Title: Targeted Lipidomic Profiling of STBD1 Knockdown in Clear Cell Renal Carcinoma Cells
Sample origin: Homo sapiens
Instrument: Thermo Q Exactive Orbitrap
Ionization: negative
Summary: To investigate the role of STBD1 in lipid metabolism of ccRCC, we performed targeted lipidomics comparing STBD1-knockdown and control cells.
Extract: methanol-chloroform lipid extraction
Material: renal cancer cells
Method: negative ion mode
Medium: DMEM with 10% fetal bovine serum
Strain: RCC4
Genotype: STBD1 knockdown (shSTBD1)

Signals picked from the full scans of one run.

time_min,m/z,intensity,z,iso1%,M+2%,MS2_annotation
0.07,224.908,4.7e5,-,-,-,
0.07,324.846,2.9e5,-,-,-,
0.12,214.880,2.7e5,-,-,-,
0.31,207.836,2.1e5,-,-,-,
0.44,287.904,1.8e5,1,26,-,
0.47,283.781,1.9e5,-,-,-,
0.47,312.836,1.8e5,1,30,-,
0.50,200.858,5.3e6,-,-,-,
0.50,258.901,1.9e6,-,-,-,
0.50,201.859,1.3e6,-,-,-,
0.50,200.851,1.2e6,-,-,-,
0.50,299.776,8.9e5,1,32,23,
0.50,443.824,6.5e5,1,26,59,
0.50,300.784,5.8e5,-,-,-,
0.50,201.849,3.5e5,-,-,-,
0.50,202.857,3.3e5,1,6,-,
0.50,242.906,2.9e5,-,-,-,
0.52,417.876,1.2e6,1,40,14,
0.52,259.901,4.2e5,1,8,-,
0.52,215.846,3.6e5,-,-,-,
0.52,358.826,1.8e5,1,39,-,
0.52,415.881,1.8e5,1,30,-,
0.55,256.906,2.1e5,1,11,-,
0.55,222.840,2.0e5,-,-,-,
0.58,567.830,3.1e5,1,46,-,
0.58,401.881,2.2e5,-,-,-,
0.58,326.888,2.1e5,1,29,-,
0.66,340.940,5.5e5,1,25,-,
0.71,321.814,2.0e6,-,-,-,
0.71,319.817,2.0e6,-,-,-,
0.71,261.775,1.0e6,-,-,-,
0.71,263.772,1.0e6,-,-,-,
0.71,323.811,6.2e5,-,-,-,
0.71,225.798,6.0e5,-,-,-,
0.71,227.795,4.0e5,-,-,-,
0.74,212.910,2.3e6,-,-,-,
0.74,205.839,1.8e6,-,-,-,
0.74,216.853,6.8e5,-,-,-,
0.74,299.731,3.3e5,-,-,-,
0.76,267.074,3.1e7,1,11,-,
0.76,243.062,6.9e6,-,-,-,
0.76,207.836,1.8e6,-,-,-,
0.76,278.981,1.8e6,-,-,-,
0.76,282.084,1.1e6,-,-,-,C10H12N5O5-
0.76,268.070,4.2e5,-,-,-,
0.76,208.065,2.6e5,-,-,-,
0.79,248.960,6.7e6,-,-,-,
0.79,335.061,1.3e6,-,-,-,
0.79,289.068,5.9e5,-,-,-,
0.79,225.061,4.5e5,-,-,-,
0.79,229.156,3.0e5,-,-,-,
0.79,387.115,2.8e5,-,-,-,
0.79,401.079,2.5e5,-,-,-,
0.79,201.124,2.0e5,-,-,-,
0.79,327.029,1.9e5,-,-,-,
0.81,277.074,5.5e6,-,-,-,
0.81,276.077,1.4e6,-,-,-,
0.81,266.084,1.2e6,-,-,-,
0.81,316.948,9.2e5,-,-,-,
0.81,384.936,5.1e5,-,-,-,
0.81,201.038,4.8e5,-,-,-,
0.81,213.049,4.5e5,-,-,-,
0.81,247.063,3.9e5,-,-,-,
0.81,452.923,3.6e5,-,-,-,
0.81,217.052,2.4e5,-,-,-,
0.81,216.068,2.4e5,-,-,-,
0.81,302.101,2.2e5,-,-,-,
0.81,230.064,2.2e5,-,-,-,
0.81,520.910,1.8e5,-,-,-,
0.84,270.989,4.9e5,-,-,-,
0.84,343.140,4.0e5,1,18,-,
0.84,226.963,2.9e5,-,-,-,
0.84,297.135,2.6e5,-,-,-,
0.86,243.968,1.4e6,-,-,-,
0.94,242.176,4.9e5,1,14,-,
0.94,299.099,2.3e5,-,-,-,
0.94,568.141,2.0e5,1,37,-,
0.94,511.215,1.8e5,1,34,-,
0.97,265.148,2.8e6,1,13,5,
0.97,513.122,2.4e6,1,35,7,
0.97,420.251,1.4e6,1,24,3,
0.97,459.203,1.1e6,1,26,5,
0.97,835.388,1.0e6,1,52,19,
0.97,534.228,9.0e5,1,37,8,
0.97,374.245,8.6e5,1,26,-,
0.97,834.391,2.4e5,-,-,-,
0.97,496.120,2.0e5,1,36,-,
0.97,332.922,1.8e5,-,-,-,
0.97,570.120,1.7e5,1,43,-,
1.00,309.171,3.9e5,1,15,-,
1.00,449.174,3.4e5,1,26,30,
1.00,558.120,2.7e5,1,33,-,
1.00,235.926,2.0e5,-,-,-,
1.00,316.948,2.0e5,-,-,-,
1.02,293.176,7.0e6,1,19,2,C17H25O4-
1.02,236.105,1.4e6,1,12,-,
1.02,221.154,8.0e5,1,14,-,
1.02,220.146,2.5e5,-,-,-,
1.02,361.164,1.8e5,-,-,-,C18H26NaO6-
1.02,342.863,1.8e5,1,32,21,
